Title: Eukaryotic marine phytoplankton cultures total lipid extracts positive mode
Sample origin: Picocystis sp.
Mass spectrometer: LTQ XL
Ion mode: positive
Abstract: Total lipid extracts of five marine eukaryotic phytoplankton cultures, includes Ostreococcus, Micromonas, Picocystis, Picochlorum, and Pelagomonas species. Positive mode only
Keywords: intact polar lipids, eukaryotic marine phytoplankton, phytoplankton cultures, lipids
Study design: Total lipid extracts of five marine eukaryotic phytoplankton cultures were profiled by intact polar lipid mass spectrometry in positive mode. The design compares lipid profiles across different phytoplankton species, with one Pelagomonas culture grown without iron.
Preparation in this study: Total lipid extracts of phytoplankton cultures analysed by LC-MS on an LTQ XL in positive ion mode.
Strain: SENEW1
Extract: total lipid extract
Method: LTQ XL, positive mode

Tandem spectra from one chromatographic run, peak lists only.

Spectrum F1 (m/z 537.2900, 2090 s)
185.041 [0.10]
259.050 [0.10]
375.169 [1.00]
376.272 [0.20]
481.314 [0.18]
506.232 [0.02]
518.099 [0.02]
519.318 [0.12]

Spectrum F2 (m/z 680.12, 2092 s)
485.035 [0.03]
497.342 [0.05]
515.371 [0.35]
516.325 [1.00]
517.366 [0.24]
518.353 [0.05]
539.429 [0.03]
541.120 [0.03]
567.296 [0.03]
568.215 [0.04]
594.362 [0.05]
605.335 [0.04]
618.757 [0.04]
619.510 [0.03]
620.282 [0.05]
621.372 [0.14]
622.567 [0.09]
623.230 [0.23]
624.185 [0.05]
644.036 [0.08]
647.250 [0.04]
648.136 [0.05]
650.043 [0.03]
661.284 [0.61]
662.668 [0.43]
663.379 [0.62]
669.419 [0.04]
678.399 [0.05]

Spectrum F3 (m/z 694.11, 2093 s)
243.189 [0.06]
261.166 [0.15]
335.306 [0.13]
353.184 [1.00]
479.314 [0.03]
497.245 [0.15]
513.357 [0.02]
514.780 [0.45]
532.456 [0.03]
659.226 [0.14]
661.227 [0.02]
663.268 [0.10]
675.248 [0.06]
676.128 [0.07]
676.839 [0.15]

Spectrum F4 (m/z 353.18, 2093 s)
120.858 [0.03]
127.114 [0.03]
133.152 [0.04]
137.067 [0.04]
145.165 [0.02]
151.003 [0.06]
173.148 [0.06]
179.165 [0.04]
196.937 [0.03]
229.117 [0.05]
243.247 [0.44]
245.228 [0.04]
261.258 [1.00]
279.219 [0.16]
306.221 [0.03]
317.278 [0.03]
335.222 [0.39]

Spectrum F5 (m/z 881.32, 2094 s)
265.221 [0.39]
273.178 [0.12]
291.229 [1.00]
299.091 [0.18]
317.161 [0.12]
335.156 [0.32]
343.183 [0.34]
353.106 [0.38]
387.352 [0.16]
397.091 [0.14]
469.204 [0.13]
485.354 [0.19]
526.786 [0.12]
529.044 [0.21]
557.287 [0.19]
573.115 [0.18]
597.859 [0.15]
598.729 [0.21]
599.532 [0.74]
669.728 [0.12]
705.073 [0.26]
745.840 [0.11]
749.387 [0.30]
754.989 [0.28]
793.188 [0.31]
819.035 [0.13]
837.226 [0.47]
862.577 [0.15]

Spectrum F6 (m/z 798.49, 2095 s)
478.326 [0.05]
496.405 [0.17]
509.330 [0.04]
523.400 [0.21]
524.363 [0.18]
537.498 [0.09]
538.341 [0.04]
542.250 [0.11]
551.603 [0.10]
586.795 [0.04]
614.474 [0.08]
615.580 [0.09]
657.803 [0.10]
659.421 [0.06]
663.033 [0.05]
677.330 [0.13]
678.368 [0.06]
736.834 [0.04]
737.524 [0.18]
738.452 [0.47]
739.437 [0.38]
740.385 [0.11]
760.786 [1.00]
761.781 [0.29]
762.789 [0.55]
779.380 [0.19]
780.456 [0.28]
781.530 [0.13]

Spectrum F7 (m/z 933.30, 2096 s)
265.071 [0.31]
297.300 [0.19]
299.255 [0.83]
309.199 [0.51]
343.149 [1.00]
353.151 [0.39]
387.107 [0.16]
397.038 [0.71]
399.267 [0.26]
441.280 [0.43]
485.011 [0.53]
529.397 [0.35]
563.314 [0.15]
635.276 [0.34]
651.404 [0.23]
652.298 [0.19]
723.201 [0.32]
757.392 [0.24]
772.538 [0.55]
781.484 [0.19]
783.397 [0.20]
827.101 [0.36]
845.552 [0.92]
862.336 [0.17]
889.458 [0.86]
913.369 [0.34]
915.961 [0.48]
926.618 [0.24]

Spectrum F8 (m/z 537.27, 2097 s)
185.022 [0.15]
202.875 [0.03]
259.054 [0.19]
260.165 [0.11]
375.260 [1.00]
376.311 [0.22]
429.359 [0.12]
430.170 [0.03]
469.365 [0.05]
481.243 [0.13]
507.114 [0.02]
519.194 [0.12]

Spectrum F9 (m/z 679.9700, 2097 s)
484.924 [0.04]
497.307 [0.04]
515.444 [0.27]
516.317 [1.00]
517.348 [0.16]
567.098 [0.08]
605.453 [0.09]
617.381 [0.05]
619.287 [0.15]
620.257 [0.04]
621.361 [0.28]
623.348 [0.28]
624.351 [0.11]
630.848 [0.04]
635.509 [0.04]
642.395 [0.06]
644.054 [0.06]
645.069 [0.06]
645.922 [0.04]
647.261 [0.08]
660.695 [0.24]
661.360 [0.49]
662.313 [0.35]
663.378 [0.39]
664.743 [0.04]
671.059 [0.06]
671.675 [0.04]
678.384 [0.05]

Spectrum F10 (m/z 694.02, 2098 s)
261.235 [0.15]
335.220 [0.14]
352.326 [0.32]
353.313 [1.00]
441.162 [0.06]
463.446 [0.09]
497.259 [0.21]
514.807 [0.46]
532.329 [0.10]
554.727 [0.05]
556.481 [0.06]
585.329 [0.05]
594.816 [0.08]
609.204 [0.06]
633.495 [0.08]
635.246 [0.07]
646.872 [0.05]
650.235 [0.07]
657.974 [0.10]
659.162 [0.29]
661.243 [0.07]
663.180 [0.38]
670.741 [0.07]
675.037 [0.20]
676.036 [0.35]
676.872 [0.30]
683.577 [0.05]
684.886 [0.06]

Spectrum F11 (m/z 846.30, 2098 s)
524.378 [0.13]
542.347 [0.24]
543.344 [0.12]
544.327 [0.21]
547.513 [0.29]
549.449 [0.24]
560.096 [0.15]
573.263 [0.20]
575.516 [0.62]
589.090 [0.12]
661.154 [0.27]
662.521 [0.17]
663.513 [0.27]
705.174 [0.14]
705.859 [0.25]
706.969 [0.20]
757.005 [0.14]
765.500 [0.12]
784.422 [0.25]
785.439 [1.00]
786.448 [0.75]
787.355 [0.41]
800.921 [0.13]
809.007 [0.23]
826.347 [0.78]
827.444 [0.95]
828.468 [0.66]
829.557 [0.48]

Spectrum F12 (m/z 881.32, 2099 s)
265.217 [0.19]
289.249 [0.40]
291.118 [0.32]
298.926 [0.22]
309.180 [0.13]
316.984 [0.19]
319.224 [0.19]
335.206 [0.22]
387.444 [0.13]
435.526 [0.14]
441.272 [0.20]
507.156 [0.10]
513.354 [0.11]
579.365 [0.13]
599.273 [1.00]
600.356 [0.12]
601.178 [0.17]
617.441 [0.39]
637.032 [0.11]
687.193 [0.21]
705.652 [0.12]
735.442 [0.16]
793.407 [0.28]
831.458 [0.13]
837.386 [0.56]
851.711 [0.17]
861.972 [0.14]
863.588 [0.10]
